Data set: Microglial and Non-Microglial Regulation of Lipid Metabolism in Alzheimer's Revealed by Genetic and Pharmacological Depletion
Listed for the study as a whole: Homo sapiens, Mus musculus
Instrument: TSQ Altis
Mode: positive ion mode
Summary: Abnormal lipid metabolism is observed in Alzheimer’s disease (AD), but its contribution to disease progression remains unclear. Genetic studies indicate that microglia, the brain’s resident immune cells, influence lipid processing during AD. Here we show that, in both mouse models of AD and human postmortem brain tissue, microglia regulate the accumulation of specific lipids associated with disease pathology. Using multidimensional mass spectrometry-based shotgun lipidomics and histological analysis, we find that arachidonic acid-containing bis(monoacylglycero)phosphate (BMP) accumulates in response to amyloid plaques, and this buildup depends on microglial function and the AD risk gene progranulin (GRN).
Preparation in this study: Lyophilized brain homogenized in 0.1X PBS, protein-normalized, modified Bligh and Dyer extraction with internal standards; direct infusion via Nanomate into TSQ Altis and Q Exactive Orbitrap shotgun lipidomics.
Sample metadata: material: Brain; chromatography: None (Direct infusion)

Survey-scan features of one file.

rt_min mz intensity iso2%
0.23 519.8 2.2e5 -
0.24 531.7 4.1e5 -
0.24 584.7 3.9e5 -
0.24 880.4 3.9e5 -
0.24 720.6 3.8e5 -
0.24 940.7 3.5e5 -
0.24 966.7 3.5e5 -
0.24 945.2 3.2e5 -
0.24 889.0 3.1e5 -
0.24 622.7 3.0e5 -
0.24 520.8 2.9e5 -
0.24 986.8 2.7e5 -
0.26 609.7 3.2e5 -
0.26 931.1 3.2e5 -
0.26 987.8 3.1e5 -
0.26 604.8 2.9e5 -
0.26 653.8 2.8e5 -
0.26 624.2 2.6e5 -
0.26 637.9 2.6e5 -
0.27 584.1 4.0e5 -
0.28 551.5 3.1e5 -
0.28 827.7 3.0e5 -
0.28 579.6 2.5e5 -
0.28 906.7 3.5e5 -
0.28 527.9 3.4e5 -
0.28 582.1 3.1e5 -
0.28 586.2 3.0e5 -
0.28 667.6 2.6e5 -
0.28 959.2 2.1e5 -
0.29 912.7 4.3e5 -
0.29 910.8 4.1e5 -
0.29 533.5 4.1e5 -
0.29 726.3 3.9e5 -
0.29 866.1 3.3e5 -
0.29 886.2 3.3e5 -
0.29 581.5 3.3e5 -
0.29 929.9 2.6e5 -
0.30 587.5 4.3e5 -
0.30 639.5 3.9e5 -
0.30 924.9 3.7e5 -
0.30 858.7 3.4e5 -
0.30 654.9 3.4e5 -
0.30 645.9 3.3e5 -
0.30 907.7 3.2e5 -
0.30 672.9 3.0e5 -
0.30 933.8 3.0e5 -
0.30 612.8 2.8e5 -
0.31 778.3 3.8e5 -
0.31 904.3 3.6e5 -
0.31 972.5 3.5e5 -
0.31 947.8 3.4e5 -
0.31 983.0 2.8e5 -
0.31 666.1 2.5e5 -
0.31 536.0 2.3e5 -
0.32 572.0 4.4e5 -
0.32 830.7 4.3e5 -
0.32 733.0 4.0e5 -
0.32 650.0 3.0e5 -
0.32 977.9 2.9e5 -
0.32 872.9 2.6e5 -
0.32 958.8 2.2e5 -
0.33 801.7 3.8e5 -
0.33 516.8 3.6e5 -
0.33 959.6 3.5e5 -
0.33 575.9 2.4e5 -
0.33 518.3 4.1e5 -
0.33 888.0 3.3e5 -
0.33 540.9 3.3e5 -
0.33 635.9 2.4e5 -
0.34 592.9 4.1e5 -
0.34 649.4 4.0e5 -
0.34 655.3 3.8e5 -
0.34 566.9 3.6e5 -
0.34 991.3 3.0e5 -
0.34 515.7 3.0e5 -
0.34 899.8 2.7e5 -
0.34 566.1 2.5e5 -
0.35 771.5 4.3e5 -
0.35 916.1 3.5e5 -
0.35 513.7 3.2e5 -
0.35 824.9 2.8e5 -
0.35 987.7 2.7e5 -
0.35 956.2 2.6e5 -
0.35 864.1 2.6e5 -
0.36 671.5 4.3e5 -
0.36 935.7 3.4e5 -
0.36 630.1 3.3e5 -
0.36 964.8 3.1e5 -
0.37 596.8 3.9e5 -
0.37 639.0 3.7e5 -
0.37 910.4 3.5e5 -
0.37 896.6 3.2e5 -
0.37 895.0 2.7e5 -
0.38 543.9 4.0e5 -
0.38 560.8 4.0e5 -
0.38 702.8 3.9e5 -
0.38 568.3 3.8e5 -
0.38 651.1 3.6e5 -
0.38 520.8 3.4e5 -
0.38 903.1 3.3e5 -
0.38 665.1 2.7e5 -
0.38 614.9 2.4e5 -
0.38 625.5 3.5e5 -
0.38 933.1 3.4e5 -
0.38 533.1 3.3e5 -
0.38 926.7 3.2e5 -
0.38 827.8 2.8e5 -
0.38 534.5 2.6e5 -
0.39 946.0 3.9e5 -
0.39 913.6 3.3e5 -
0.39 915.2 3.0e5 -
0.40 512.9 4.3e5 -
0.40 803.0 4.0e5 -
0.40 726.0 3.1e5 -
0.40 582.3 3.0e5 -
0.40 868.7 3.0e5 -
0.40 890.2 2.9e5 -
0.40 873.7 2.8e5 -
0.40 874.9 2.7e5 -
0.40 879.8 2.6e5 -
0.41 870.1 4.1e5 -
0.41 848.8 4.1e5 -
0.41 543.1 3.6e5 -
0.41 604.7 3.4e5 -
0.41 607.0 3.1e5 -
0.41 711.1 3.0e5 -
0.42 532.6 3.8e5 -
0.42 905.5 3.8e5 -
0.42 974.4 3.7e5 -
0.42 613.0 3.1e5 -
0.43 771.1 4.1e5 -
0.43 587.2 3.9e5 -
0.43 595.7 3.9e5 -
0.43 885.3 3.6e5 -
0.43 535.4 3.3e5 -
0.43 579.1 3.0e5 -
0.43 517.9 2.4e5 -
0.43 891.2 4.1e5 -
0.43 602.9 2.7e5 -
0.43 619.9 2.3e5 -
0.44 983.3 3.8e5 -
0.44 966.8 3.7e5 -
0.44 641.8 3.6e5 -
0.44 593.9 3.6e5 -
0.44 946.8 3.4e5 -
0.44 963.6 3.4e5 -
0.44 997.7 3.3e5 -
0.44 610.8 2.8e5 -
0.44 953.2 2.6e5 -
0.45 954.1 4.1e5 -
0.45 867.7 4.0e5 -
0.45 979.8 3.8e5 -
0.45 584.9 3.4e5 -
0.45 623.6 3.0e5 -
0.45 960.8 2.7e5 -
0.45 521.7 2.5e5 -
0.46 545.5 4.4e5 -
0.46 944.6 3.6e5 -
0.46 720.5 3.6e5 -
0.46 522.9 3.4e5 -
0.46 916.9 3.0e5 -
0.46 908.8 2.9e5 -
0.46 942.9 2.8e5 -
0.46 855.0 2.7e5 -
0.47 937.0 4.0e5 -
0.47 969.5 3.7e5 -
0.47 956.5 3.7e5 -
0.47 563.0 3.5e5 -
0.47 921.1 3.4e5 -
0.47 904.9 3.3e5 -
0.47 650.1 3.0e5 -
0.47 668.8 2.9e5 -
0.48 993.0 4.0e5 -
0.48 632.7 3.8e5 -
0.48 640.9 3.5e5 -
0.48 756.0 3.0e5 -
0.48 962.1 2.9e5 -
0.48 571.9 2.9e5 -
0.48 725.9 2.4e5 -
0.49 904.4 4.1e5 -
0.49 995.3 4.0e5 -
0.49 536.0 2.7e5 -
0.49 564.6 4.2e5 -
0.49 993.5 4.0e5 -
0.49 960.3 3.4e5 -
0.49 566.0 3.1e5 -
0.49 579.5 2.9e5 -
0.49 927.1 2.8e5 -
0.49 620.9 2.5e5 -
0.50 584.2 4.4e5 -
0.50 955.6 4.2e5 -
0.50 557.2 4.0e5 -
0.50 582.8 3.7e5 -
0.50 596.2 3.6e5 -
0.50 964.5 3.4e5 -
0.50 732.0 3.2e5 -
0.50 609.7 3.1e5 -
0.50 564.1 3.0e5 -
0.50 968.7 2.8e5 -
0.51 656.4 4.2e5 -
0.51 914.6 4.1e5 -
0.51 911.6 3.5e5 -
0.51 917.9 3.2e5 -
0.52 599.7 4.0e5 -
0.52 898.5 3.9e5 -
0.52 919.6 3.6e5 -
0.52 586.8 3.3e5 -
0.52 972.2 3.2e5 -
0.52 720.1 3.2e5 -
0.52 607.0 3.1e5 -
0.52 974.0 2.7e5 -
0.52 959.9 2.5e5 -
0.53 613.0 4.0e5 -
0.53 970.3 3.8e5 -
0.53 526.6 3.6e5 -
0.53 996.3 3.3e5 -
0.53 540.8 3.1e5 -
0.53 878.7 3.0e5 -
0.53 733.0 3.0e5 -
0.53 510.8 2.9e5 -
0.53 522.6 2.5e5 -
0.53 873.0 2.4e5 -
0.53 609.0 2.3e5 -
0.54 601.6 4.2e5 -
0.54 671.5 3.7e5 -
0.54 515.8 3.4e5 -
0.54 533.1 3.3e5 -
0.54 945.0 2.1e5 -
0.54 717.6 4.1e5 -
0.54 785.2 3.9e5 -
0.54 716.7 3.7e5 -
0.54 924.9 3.6e5 -
0.54 969.1 2.9e5 -
0.54 963.1 2.9e5 -
0.54 988.7 2.6e5 -
0.55 513.1 4.1e5 -
0.55 593.5 3.9e5 -
0.55 580.3 3.5e5 -
0.55 555.9 3.4e5 -
0.55 576.0 3.3e5 -
0.55 582.3 2.6e5 -
0.56 605.6 4.2e5 -
0.56 663.9 3.7e5 -
0.56 839.1 3.6e5 -
0.56 654.2 3.3e5 -
0.56 584.5 2.6e5 -
0.56 771.9 2.3e5 -
0.57 898.8 4.2e5 -
0.57 647.1 4.2e5 -
0.57 595.3 4.2e5 -
0.57 931.1 3.5e5 -
0.57 971.4 3.4e5 -
0.58 733.5 4.2e5 -
0.58 862.1 3.8e5 -
0.58 656.0 3.8e5 -
0.58 967.3 3.0e5 -
0.59 553.8 4.3e5 -
0.59 917.4 4.2e5 -
0.59 844.6 4.1e5 -
0.59 996.7 3.9e5 -
0.59 904.6 3.7e5 -
0.59 648.8 3.7e5 -
0.59 992.2 3.6e5 -
0.59 976.0 3.4e5 -
0.59 728.2 3.0e5 -
0.59 550.1 3.9e5 -
0.59 666.9 3.6e5 -
0.59 926.4 3.6e5 -
0.59 909.9 3.5e5 -
0.59 542.3 3.0e5 -
0.59 900.0 2.6e5 -
0.60 903.7 3.8e5 -
0.60 698.9 3.6e5 -
0.60 885.2 3.2e5 -
0.60 667.9 3.0e5 -
0.60 644.8 2.8e5 -
0.61 774.1 4.1e5 -
0.61 648.0 3.8e5 -
0.61 634.7 3.8e5 -
0.61 605.7 3.5e5 -
0.61 560.6 3.4e5 -
0.61 982.5 3.4e5 -
0.61 540.3 3.4e5 -
0.61 600.7 3.4e5 -
0.61 542.7 3.0e5 -
0.61 986.1 3.0e5 -
0.62 568.6 4.0e5 -
0.62 865.1 4.0e5 -
0.62 823.1 3.8e5 -
0.62 983.5 3.6e5 -
0.62 883.3 3.4e5 -
0.62 613.9 3.4e5 -
0.62 566.5 2.7e5 -
0.63 713.8 4.4e5 -
0.63 625.6 4.2e5 -
0.63 890.7 4.1e5 -
0.63 755.2 3.9e5 -
0.63 504.7 3.5e5 -
0.63 886.9 2.8e5 -
0.64 745.9 4.0e5 -
0.64 628.4 3.9e5 -
0.64 727.2 3.3e5 -
0.64 619.8 3.1e5 -
0.64 653.6 3.0e5 -
0.64 711.1 3.0e5 -
0.64 580.5 2.2e5 -
0.64 585.8 2.2e5 -
0.64 960.3 4.3e5 -
0.64 995.9 4.2e5 -
0.64 953.1 3.8e5 -
0.64 598.3 3.7e5 -
0.64 576.2 3.5e5 -
0.64 884.8 3.1e5 -
0.64 623.6 2.5e5 -
0.65 957.1 4.4e5 -
0.65 963.2 4.2e5 -
0.65 654.6 4.1e5 -
0.65 944.3 4.0e5 -
0.65 987.8 3.8e5 -
0.65 729.9 3.6e5 -
0.65 582.9 3.4e5 -
0.65 503.9 3.2e5 -
0.65 964.9 3.2e5 -
0.65 546.6 3.0e5 -
0.65 649.9 3.0e5 -
0.65 863.8 3.0e5 -
0.66 643.6 3.3e5 -
0.66 620.7 2.7e5 -
0.67 627.2 4.0e5 -
0.67 995.3 4.0e5 -
0.67 635.4 3.3e5 -
0.67 926.0 3.3e5 -
0.67 651.7 2.2e5 -
0.68 962.3 4.0e5 -
0.69 991.2 4.1e5 -
0.69 972.6 3.7e5 -
0.69 960.0 3.7e5 -
0.69 716.0 3.3e5 -
0.69 968.6 3.2e5 -
0.69 710.4 3.9e5 -
0.69 986.6 3.9e5 -
0.69 603.7 3.2e5 -
0.69 670.0 3.0e5 -
0.70 609.0 3.8e5 -
0.70 605.6 3.7e5 -
0.70 619.0 2.4e5 -
0.71 601.7 4.3e5 -
0.71 881.7 4.2e5 -
0.71 906.0 3.2e5 -
0.71 611.1 3.0e5 -
0.72 551.4 4.4e5 -
0.72 606.7 4.3e5 -
0.72 546.2 4.3e5 -
0.72 648.7 4.2e5 -
0.72 582.8 3.9e5 -
0.72 583.6 3.8e5 -
0.72 566.1 3.7e5 -
0.72 998.0 3.3e5 -
0.72 955.0 3.0e5 -
0.72 581.1 2.9e5 -
0.72 905.1 2.7e5 -
0.73 530.8 4.3e5 -
0.73 532.6 4.2e5 -
0.73 982.4 3.6e5 -
0.73 886.9 3.4e5 -
0.73 526.2 3.2e5 -
0.73 935.7 3.0e5 -
0.73 516.8 2.9e5 -
0.74 931.9 4.4e5 -
0.74 558.2 4.3e5 -
0.74 899.1 4.0e5 -
0.74 915.3 3.9e5 -
0.74 554.8 4.4e5 -
0.74 654.2 4.3e5 -
0.74 666.7 4.3e5 -
0.74 606.2 4.2e5 -
0.74 570.1 4.1e5 -
0.74 892.2 4.1e5 -
0.74 635.8 3.8e5 -
0.74 821.3 3.7e5 -
0.75 995.4 4.2e5 -
0.75 872.8 3.8e5 -
0.75 626.3 3.1e5 -
0.75 517.9 2.5e5 -
0.76 993.9 4.4e5 -
0.76 887.4 4.4e5 -
0.76 965.1 4.3e5 -
0.76 601.0 4.3e5 -
0.76 613.1 4.3e5 -
0.76 889.6 4.2e5 -
0.76 551.9 4.2e5 -
0.76 901.9 4.1e5 -
0.76 710.7 4.0e5 -
0.76 526.7 3.9e5 -
0.76 545.6 3.7e5 -
0.76 533.2 3.5e5 -
0.76 518.3 3.4e5 -
0.76 901.1 3.2e5 -
0.76 989.1 2.6e5 -
0.77 960.7 4.3e5 -
